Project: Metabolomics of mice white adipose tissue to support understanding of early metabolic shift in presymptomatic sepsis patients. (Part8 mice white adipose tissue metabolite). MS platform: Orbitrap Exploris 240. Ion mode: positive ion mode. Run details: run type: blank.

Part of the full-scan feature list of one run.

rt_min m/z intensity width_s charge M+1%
9.92 225.111 5.8e4 8 - -
9.92 394.352 5.5e4 8 - -
9.93 355.246 9.1e4 3 - -
9.93 215.126 8.0e4 13 - -
9.93 293.209 7.3e4 3 - -
9.94 513.387 1.0e5 12 - -
9.94 332.291 6.6e4 9 - -
9.95 285.242 3.1e5 9 - -
9.95 127.112 1.4e5 8 - -
9.95 333.264 9.1e4 3 - -
9.95 601.374 8.8e4 9 - -
9.95 517.778 7.9e4 23 - -
9.95 380.301 7.3e4 9 - -
9.96 329.211 2.2e5 4 - -
9.96 243.195 1.8e5 10 - -
9.96 276.290 1.7e5 4 - -
9.96 356.352 1.4e5 4 - -
9.96 614.448 1.0e5 4 - -
9.96 237.221 9.0e4 11 - -
9.96 572.433 8.1e4 9 - -
9.96 285.206 7.8e4 13 - -
9.96 619.527 7.6e4 17 - -
9.96 242.284 7.1e4 3 - -
9.96 397.272 6.9e4 28 - -
9.96 197.117 6.3e4 7 - -
9.96 570.458 6.2e4 6 - -
9.96 196.126 5.9e4 4 - -
9.96 168.102 5.6e4 5 - -
9.97 570.421 1.7e5 4 - -
9.97 87.085 7.3e4 3 - -
9.97 253.143 7.2e4 18 - -
9.97 233.175 6.6e4 7 - -
9.97 287.269 6.5e4 4 - -
9.97 328.011 5.8e4 3 - -
9.98 526.395 1.6e5 3 - -
9.98 394.317 8.5e4 3 - -
9.98 206.988 8.0e4 20 - -
9.98 556.442 7.8e4 34 - -
9.98 218.211 6.7e4 7 - -
9.98 267.231 6.5e4 10 - -
9.98 184.133 5.8e4 8 - -
9.98 172.170 5.6e4 7 - -
9.99 371.101 2.6e5 4 - -
9.99 480.157 2.3e5 4 - -
9.99 445.120 2.2e5 3 1 36
9.99 297.082 1.9e5 4 - -
9.99 223.064 1.5e5 3 - -
9.99 167.055 1.1e5 3 - -
9.99 438.342 1.1e5 3 - -
9.99 482.369 1.1e5 3 - -
9.99 270.279 8.6e4 4 - -
9.99 187.133 7.4e4 22 - -
9.99 564.359 6.8e4 6 - -
9.99 365.303 6.5e4 9 - -
10.00 261.242 8.7e4 5 - -
10.00 148.097 6.9e4 14 - -
10.00 193.159 5.8e4 9 - -
10.02 491.374 9.3e4 9 - -
10.02 113.096 7.4e4 7 - -
10.02 289.274 6.6e4 14 - -
10.02 440.268 6.4e4 15 - -
10.02 103.050 6.4e4 26 - -
10.02 684.203 6.4e4 6 - -
10.02 129.048 6.0e4 7 - -
10.03 281.912 9.3e4 86 - -
10.03 482.405 7.9e4 26 - -
10.03 323.916 7.5e4 27 - -
10.04 491.309 1.1e5 30 - -
10.04 348.275 9.9e4 7 - -
10.04 131.070 7.8e4 44 - -
10.04 507.794 7.6e4 29 - -
10.04 326.147 7.3e4 13 - -
10.04 550.419 6.1e4 6 - -
10.04 93.070 5.1e4 6 - -
10.05 367.251 1.9e5 4 - -
10.05 358.241 1.6e5 7 - -
10.05 400.342 1.5e5 5 - -
10.05 190.988 9.0e4 24 - -
10.05 287.149 8.3e4 33 - -
10.05 237.221 6.7e4 5 - -
10.05 158.118 4.7e4 5 - -
10.06 353.230 3.1e5 9 1 22
10.06 294.240 2.6e5 5 - -
10.06 359.243 9.9e4 77 - -
10.06 609.881 9.1e4 8 - -
10.06 265.253 6.4e4 4 - -
10.06 313.178 6.4e4 22 - -
10.07 398.233 1.1e5 3 - -
10.07 649.303 1.0e5 73 - -
10.07 631.393 8.4e4 67 - -
10.07 284.267 5.9e4 5 - -
10.07 246.243 5.8e4 4 - -
10.09 549.918 1.3e5 22 - -
10.09 454.767 6.8e4 8 - -
10.09 691.350 6.5e4 12 - -
10.09 97.101 6.3e4 8 - -
10.09 632.277 5.9e4 9 - -
10.09 121.954 5.5e4 5 - -
10.10 87.085 1.6e5 5 - -
10.10 760.463 7.4e4 36 - -
